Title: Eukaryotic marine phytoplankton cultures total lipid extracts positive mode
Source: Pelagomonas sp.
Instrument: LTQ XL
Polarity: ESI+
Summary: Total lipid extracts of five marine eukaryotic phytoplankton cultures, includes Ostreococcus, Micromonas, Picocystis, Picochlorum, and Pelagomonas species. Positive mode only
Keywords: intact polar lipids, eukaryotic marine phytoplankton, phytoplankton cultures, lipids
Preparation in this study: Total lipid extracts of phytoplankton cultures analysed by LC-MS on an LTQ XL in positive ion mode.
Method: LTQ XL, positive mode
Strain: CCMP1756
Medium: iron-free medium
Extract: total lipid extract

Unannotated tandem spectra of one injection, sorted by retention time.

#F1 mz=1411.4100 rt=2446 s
511.359/12
774.218/11
857.353/14
1171.548/16
1190.392/10
1211.253/10
1273.700/11
1280.477/11
1288.269/10
1310.026/15
1314.188/19
1318.358/25
1346.010/12
1349.433/10
1356.850/17
1360.972/10
1378.344/10
1380.703/43
1382.244/11
1384.678/80
1385.723/58
1387.117/100
1388.439/10
1391.296/13
1392.765/10
1393.743/20
1395.515/10
1398.214/11

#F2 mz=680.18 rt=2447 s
413.210/2
474.895/3
476.809/2
486.818/3
542.765/14
543.684/5
544.731/11
552.654/7
554.717/2
560.729/4
562.778/3
564.648/4
610.725/21
611.859/4
612.676/13
619.461/2
620.616/3
621.716/2
622.801/4
623.470/4
632.726/3
634.640/2
642.972/2
643.805/2
660.541/3
661.455/14
662.758/15
663.395/100

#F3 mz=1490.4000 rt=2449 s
431.203/8
685.403/21
967.240/7
994.268/14
1172.516/7
1175.007/7
1185.365/8
1326.991/7
1328.426/6
1363.498/10
1374.715/12
1377.954/6
1389.100/7
1418.014/40
1426.577/7
1440.625/6
1442.429/11
1450.466/29
1452.556/7
1453.956/75
1455.541/11
1456.236/7
1460.673/23
1464.161/100
1469.871/9
1471.083/11
1472.931/7
1474.313/7

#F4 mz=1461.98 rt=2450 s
648.488/14
767.546/17
798.836/11
875.347/12
1205.750/15
1298.593/20
1310.191/14
1326.181/12
1333.643/13
1344.897/42
1353.114/11
1355.231/12
1357.874/92
1368.476/12
1375.088/42
1389.853/9
1392.772/26
1394.617/22
1402.282/99
1406.969/11
1413.557/100
1421.272/39
1425.985/28
1428.815/57
1431.756/17
1435.871/13
1437.196/13
1438.478/12

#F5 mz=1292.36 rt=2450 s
504.276/24
730.805/17
953.801/29
1013.988/20
1038.639/23
1068.673/18
1096.588/38
1135.708/19
1154.465/65
1155.164/26
1166.427/24
1189.061/20
1199.029/23
1222.615/27
1223.449/39
1229.054/61
1245.147/17
1249.542/18
1252.880/86
1256.788/60
1263.550/100
1267.282/32
1268.212/38
1268.887/18
1272.671/25
1273.431/25
1274.260/20
1276.667/35

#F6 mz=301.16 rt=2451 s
170.974/70
171.805/6
189.010/100
189.971/11

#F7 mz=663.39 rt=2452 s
495.368/3
551.246/40
606.786/10
607.455/100

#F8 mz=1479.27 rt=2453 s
685.400/7
1089.686/6
1154.701/9
1216.200/7
1313.979/6
1319.974/8
1333.993/9
1343.666/5
1361.121/7
1363.773/10
1376.815/7
1431.062/14
1432.120/64
1433.051/8
1434.056/37
1435.807/40
1438.684/43
1442.433/6
1443.310/9
1444.998/71
1446.344/100
1448.233/5
1449.926/89
1451.678/65
1452.399/31
1453.995/38
1458.731/19
1464.535/13

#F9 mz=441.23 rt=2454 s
208.144/3
227.084/3
256.856/2
258.833/3
305.006/3
306.922/3
315.144/48
316.193/7
324.866/3
326.933/2
328.148/5
355.041/5
369.221/9
371.224/16
372.189/6
372.866/5
381.166/3
383.084/4
384.138/13
385.266/2
395.047/3
398.164/40
399.276/6
405.014/6
412.266/100
413.327/15
422.233/5
423.224/10

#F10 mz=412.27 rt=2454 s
179.094/5
193.168/1
206.142/2
207.154/2
207.976/2
217.024/3
219.062/7
220.149/2
315.306/1
340.187/6
342.182/3
344.106/1
356.112/1
369.201/100
370.202/15
371.193/5
383.193/61
384.297/12
385.302/37
386.137/9

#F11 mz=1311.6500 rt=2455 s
993.153/24
1040.010/37
1096.541/33
1167.431/29
1174.106/25
1212.122/24
1213.636/46
1231.519/45
1241.132/30
1242.059/30
1243.614/36
1247.525/57
1248.435/44
1261.179/28
1262.605/27
1264.791/25
1268.002/25
1272.657/43
1273.692/28
1275.485/34
1277.175/37
1278.148/31
1280.044/52
1285.822/100
1286.987/88
1288.250/36
1291.952/83
1293.496/48

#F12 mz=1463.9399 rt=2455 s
994.406/14
1172.514/11
1223.870/12
1322.431/13
1324.690/7
1337.637/11
1342.339/25
1345.535/8
1361.159/8
1368.300/15
1369.222/13
1385.325/18
1398.277/11
1401.335/10
1402.229/12
1403.342/66
1408.534/24
1409.442/39
1416.000/33
1422.127/12
1427.019/8
1432.518/29
1435.052/9
1435.777/93
1436.852/93
1439.094/100
1442.466/19
1444.086/21

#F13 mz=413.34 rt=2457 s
170.871/8
171.983/1
189.023/10
208.833/1
216.923/6
218.265/1
219.029/4
226.877/2
294.940/2
301.156/100
302.191/17
344.324/3
344.952/14
345.726/1
352.739/3
354.738/2
376.990/1
394.331/2
395.232/2
396.246/3

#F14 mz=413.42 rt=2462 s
170.909/9
189.013/10
216.903/6
217.994/1
218.913/4
226.937/2
276.975/1
286.901/2
294.961/2
301.151/100
302.111/16
344.771/20
345.933/1
353.085/3
354.237/1
354.998/2
376.991/1
394.284/2
395.192/2
396.132/2

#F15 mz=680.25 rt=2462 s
408.816/1
474.829/2
484.769/1
486.909/1
511.221/1
542.869/11
543.773/3
544.755/11
551.030/1
552.814/4
554.868/2
562.639/4
564.690/3
567.327/1
595.964/1
610.731/16
611.940/5
612.858/11
619.074/1
620.593/3
622.774/4
623.606/2
632.391/1
633.120/1
633.923/1
644.992/1
661.344/9
663.344/100

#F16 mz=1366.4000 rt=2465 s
821.021/10
927.722/9
932.805/7
1004.456/8
1130.365/7
1228.344/9
1229.962/22
1231.302/15
1248.804/8
1253.429/21
1264.042/9
1275.121/7
1280.219/12
1286.256/11
1289.854/8
1296.446/11
1298.354/7
1305.280/10
1320.473/13
1324.725/41
1335.113/100
1339.574/27
1340.195/44
1341.255/83
1343.043/22
1346.617/19
1348.129/7
1349.105/13

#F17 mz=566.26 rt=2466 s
159.111/5
172.992/7
175.162/9
187.162/5
196.986/7
209.151/7
213.152/10
215.143/5
223.218/7
227.270/25
229.224/6
229.990/7
241.046/5
256.111/6
269.322/6
283.140/13
293.099/35
311.242/100
385.430/12
412.420/12
427.480/5
456.404/6
465.296/100
468.303/8
520.457/21
538.600/10
546.655/5
548.366/8

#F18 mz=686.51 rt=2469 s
266.965/5
268.021/5
341.046/38
342.070/34
343.029/22
344.015/6
355.070/20
356.053/14
357.079/9
358.856/7
429.066/72
430.061/100
431.020/50
432.150/10
480.799/6
548.696/19
550.819/11
558.877/6
616.728/33
617.920/8
618.847/14
626.684/5
639.717/6
649.422/6
650.240/6
651.030/5
667.734/5
668.753/6

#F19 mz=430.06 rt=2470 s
146.990/2
341.021/100
342.040/98
343.009/35
358.707/15
359.753/10
360.715/4

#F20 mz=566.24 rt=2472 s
169.193/7
173.130/3
185.164/6
189.025/5
197.137/5
203.240/5
211.217/7
213.185/14
217.087/3
223.210/8
229.043/5
237.081/7
268.974/4
293.298/52
322.164/4
345.013/4
385.247/5
412.347/16
413.486/7
430.708/3
447.527/4
452.008/4
465.235/100
509.152/3
520.400/5
522.435/7
548.208/27
558.149/4

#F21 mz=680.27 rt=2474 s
408.930/2
474.858/2
484.942/3
486.986/2
542.789/14
543.677/3
544.771/12
552.651/7
553.735/2
554.815/3
562.852/2
564.764/2
595.035/3
610.703/23
611.694/8
612.661/13
620.604/3
621.373/2
622.621/3
623.375/2
632.848/2
633.822/2
635.076/2
656.583/2
657.390/2
661.385/11
662.814/23
663.521/100

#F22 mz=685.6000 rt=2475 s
221.153/4
266.960/5
281.096/3
325.037/3
341.020/38
342.101/14
343.047/7
355.118/26
356.208/5
357.078/3
429.073/100
430.076/33
431.046/17
445.106/2
467.406/2
480.921/2
548.650/9
549.632/2
550.755/3
558.709/3
615.761/2
616.737/12
617.725/3
618.756/4
637.785/2
638.768/2
650.200/3
667.404/3

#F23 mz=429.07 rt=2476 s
341.059/100
342.117/24
358.722/15
359.842/3

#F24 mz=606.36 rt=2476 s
204.014/2
221.980/11
410.971/1
425.288/6
468.844/3
469.938/2
470.846/3
478.833/2
480.752/1
487.214/77
488.218/13
505.290/100
506.372/16
536.802/3
537.952/3
538.802/6
548.652/1
588.283/32
589.367/5

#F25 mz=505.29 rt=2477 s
173.080/1
176.972/4
195.091/2
351.332/1
385.297/12
386.420/1
407.259/80
408.237/14
425.344/14
426.349/2
487.274/100
488.351/13

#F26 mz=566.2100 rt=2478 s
164.967/5
174.935/7
181.108/5
201.242/13
203.196/6
209.175/10
213.066/5
215.132/5
223.183/6
227.268/22
237.204/8
250.989/9
255.074/6
256.162/9
265.201/4
266.949/5
283.069/5
293.305/45
311.135/86
394.267/5
412.206/15
465.337/100
491.122/16
493.449/7
520.360/5
538.380/9
547.764/23
548.523/13

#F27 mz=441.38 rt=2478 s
170.984/6
226.903/3
258.781/6
304.007/6
315.169/100
316.205/16
322.836/5
328.158/8
354.967/6
369.212/5
370.458/4
371.341/13
372.057/8
372.897/23
381.132/8
383.004/8
384.155/18
385.165/5
395.020/9
398.193/23
399.198/6
404.770/6
412.249/72
413.296/11
420.082/3
422.448/9
423.262/9
424.317/5

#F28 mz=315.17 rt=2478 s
118.966/4
132.956/3
171.045/100
172.040/6
188.879/19
197.975/3
209.201/7
246.991/14
247.942/10
254.055/6
255.077/4
256.942/9
273.162/9

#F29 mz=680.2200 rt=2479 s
226.884/2
409.037/2
474.786/3
484.866/2
486.741/2
540.721/2
542.696/14
543.679/3
544.707/10
551.581/1
552.766/4
553.752/3
554.746/4
562.717/3
564.830/2
610.718/22
611.733/4
612.742/16
619.679/2
620.597/3
622.884/5
633.619/2
634.852/2
660.720/2
661.415/7
662.693/12
663.398/100
678.538/3

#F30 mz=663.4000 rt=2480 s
495.210/4
550.660/9
551.391/46
564.453/1
605.597/1
606.774/11
607.457/100
640.599/1
644.352/1

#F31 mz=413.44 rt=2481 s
170.987/7
189.038/9
189.944/1
216.830/5
218.979/5
226.940/3
276.998/2
284.821/1
286.858/1
294.921/1
301.138/100
302.176/14
344.808/19
345.872/2
353.077/2
354.980/3
374.760/1
376.799/1
395.136/1
396.160/3

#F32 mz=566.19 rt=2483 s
177.181/8
185.140/7
189.129/4
191.217/4
197.177/5
199.084/5
209.147/9
211.068/5
213.085/5
223.171/4
227.039/7
255.295/4
256.086/4
283.274/7
293.258/31
311.289/61
320.010/5
343.351/5
412.331/10
429.684/5
465.421/100
491.709/7
505.932/6
520.485/9
523.093/4
538.242/6
547.565/6
548.470/10

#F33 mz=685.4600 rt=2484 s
221.080/4
250.944/2
266.988/6
281.119/3
325.085/4
341.065/42
342.029/13
343.083/8
355.095/26
356.122/8
357.136/3
359.441/2
429.031/100
430.101/32
431.097/18
445.065/4
467.415/2
489.212/2
547.836/4
548.708/11
549.646/2
615.611/5
616.751/14
617.834/3
637.742/2
638.761/3
650.189/5
666.917/4

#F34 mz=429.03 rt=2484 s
341.031/100
342.110/24
358.654/12
359.782/3

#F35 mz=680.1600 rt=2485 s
408.840/3
474.853/6
476.879/5
484.666/3
510.109/4
542.779/25
543.697/7
544.748/20
552.786/17
554.863/7
562.844/7
564.741/5
567.046/4
568.356/4
594.670/4
607.497/3
610.679/43
611.696/9
612.698/34
620.612/5
622.567/7
623.422/7
632.799/6
635.004/5
644.674/3
661.506/19
662.350/7
663.445/100

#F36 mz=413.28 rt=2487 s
170.983/9
189.079/11
190.037/1
216.914/5
218.018/1
218.969/6
227.005/2
276.891/3
286.756/2
295.014/1
301.160/100
302.125/15
344.808/22
345.872/2
352.969/2
354.073/1
354.884/1
394.363/2
395.157/2
396.260/4

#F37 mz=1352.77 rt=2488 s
687.657/9
865.168/9
1028.448/16
1138.456/9
1193.690/14
1235.116/10
1235.837/11
1245.768/12
1248.904/10
1250.738/13
1272.754/10
1276.771/9
1279.734/10
1281.715/10
1282.689/34
1285.872/29
1315.973/9
1317.168/18
1319.331/14
1319.985/10
1323.882/26
1324.927/11
1326.933/66
1328.223/100
1329.321/11
1330.789/10
1335.082/25
1335.784/9

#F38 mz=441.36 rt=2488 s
170.957/5
226.939/4
293.257/4
303.756/6
315.148/100
316.238/21
322.971/7
328.050/6
355.118/5
369.176/5
371.209/11
372.080/6
372.847/31
373.787/8
381.307/5
382.977/8
384.223/16
394.980/10
398.204/23
399.064/7
404.678/7
405.435/9
412.243/45
413.316/11
422.170/9
423.215/16
424.372/7
427.380/4

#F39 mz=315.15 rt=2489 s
133.032/3
165.137/9
170.956/100
172.115/1
189.022/31
198.804/4
200.200/2
242.988/2
245.916/4
247.140/16
297.256/3

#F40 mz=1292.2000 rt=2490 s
824.290/12
978.690/14
1086.342/11
1090.974/12
1096.770/10
1118.799/13
1131.348/12
1154.493/23
1155.568/11
1178.265/11
1184.784/19
1199.625/11
1201.118/17
1215.647/25
1218.247/12
1221.997/17
1229.955/81
1256.658/11
1257.584/100
1260.253/76
1261.017/15
1262.341/17
1267.253/51
1269.859/16
1272.968/24
1273.958/29
1274.567/17
1275.634/13

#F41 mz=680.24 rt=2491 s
430.813/2
474.730/2
476.833/2
484.675/3
540.796/2
542.718/17
543.681/5
544.687/12
550.679/1
552.815/7
553.818/2
554.784/4
562.877/3
564.850/2
610.765/26
611.738/7
612.759/19
620.024/1
622.638/3
623.524/2
632.872/3
634.079/1
637.491/1
655.929/2
661.421/11
662.341/7
663.458/100
670.569/2

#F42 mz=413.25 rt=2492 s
170.990/8
188.929/10
216.981/6
218.996/4
226.968/2
276.922/2
286.923/1
292.947/1
295.060/2
296.753/1
301.164/100
302.203/14
344.769/20
345.919/2
352.994/3
354.834/2
377.181/2
394.107/2
395.160/4
396.126/4

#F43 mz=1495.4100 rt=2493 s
519.270/6
595.621/4
1054.628/4
1154.745/7
1196.439/4
1301.112/5
1328.056/4
1358.304/8
1369.929/6
1370.694/7
1391.416/10
1425.241/6
1434.664/5
1437.225/8
1438.307/59
1449.300/10
1451.016/70
1454.081/6
1457.962/10
1459.282/23
1463.590/22
1465.378/66
1467.004/66
1467.797/53
1470.613/17
1472.303/100
1473.168/6
1478.044/16

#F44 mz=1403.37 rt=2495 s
1133.803/11
1265.398/10
1266.725/9
1267.690/9
1288.024/11
1294.473/11
1309.846/9
1333.500/21
1335.638/9
1345.088/27
1349.341/8
1350.965/18
1355.656/8
1358.465/8
1361.435/37
1362.253/25
1363.896/14
1366.099/12
1367.126/41
1368.050/15
1370.351/10
1371.095/14
1374.517/36
1375.290/100
1376.677/44
1378.806/46
1380.108/51
1387.235/22

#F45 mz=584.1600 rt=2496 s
227.110/2
256.043/2
293.169/7
311.302/9
371.289/2
385.349/73
388.747/2
390.923/2
400.902/4
403.330/1
412.343/4
446.754/4
447.915/3
448.763/2
456.810/6
458.964/3
465.161/11
466.821/5
468.845/3
483.257/7
514.757/5
515.760/2
516.745/7
524.659/2
525.532/2
536.912/2
566.181/100
567.196/2

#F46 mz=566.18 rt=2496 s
169.210/3
171.029/2
175.000/3
180.986/5
184.927/3
187.222/2
195.081/3
197.118/3
199.235/4
213.246/4
214.875/3
227.206/8
255.941/5
283.295/11
293.225/29
311.348/47
357.243/3
385.245/3
412.274/9
416.441/4
465.339/100
468.213/3
491.596/2
498.749/2
520.339/5
538.399/5
546.999/3
548.265/5

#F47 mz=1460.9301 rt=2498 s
878.486/6
978.359/16
1041.056/9
1057.038/9
1322.547/6
1324.627/11
1348.127/9
1351.822/11
1357.816/8
1368.001/7
1369.464/9
1388.700/13
1396.011/21
1400.694/15
1401.797/11
1403.186/12
1412.647/9
1421.451/45
1425.126/100
1428.981/67
1431.640/13
1435.314/44
1436.162/19
1437.388/9
1440.762/16
1441.979/12
1443.000/7
1452.782/18

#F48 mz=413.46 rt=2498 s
170.983/6
189.058/9
216.922/6
218.970/5
227.043/4
276.903/3
284.910/2
301.174/100
302.241/16
344.779/17
353.052/1
395.162/2
396.196/3

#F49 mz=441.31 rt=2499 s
171.005/7
216.962/3
226.841/5
258.916/6
303.864/7
315.161/100
316.244/13
322.751/5
324.840/5
328.212/4
329.105/4
354.979/5
369.288/4
371.204/6
372.127/8
372.828/15
381.222/5
382.973/10
384.168/23
394.121/4
395.026/5
398.276/10
399.216/4
412.197/33
413.246/6
422.162/7
423.209/12
427.444/5

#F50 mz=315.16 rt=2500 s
167.153/2
171.003/100
189.144/39
209.200/3
228.872/2
246.838/15
247.817/4
256.038/4

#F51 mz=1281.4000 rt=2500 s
909.687/26
1083.699/37
1143.608/61
1157.878/39
1169.071/27
1178.000/46
1178.685/22
1179.694/45
1182.882/53
1199.439/28
1206.210/97
1211.679/99
1212.539/52
1214.623/23
1223.381/31
1234.970/36
1244.598/29
1245.493/39
1246.839/42
1247.550/21
1249.734/26
1256.384/100
1257.225/30
1259.334/90
1262.481/20
1263.396/58
1264.501/44
1265.314/24
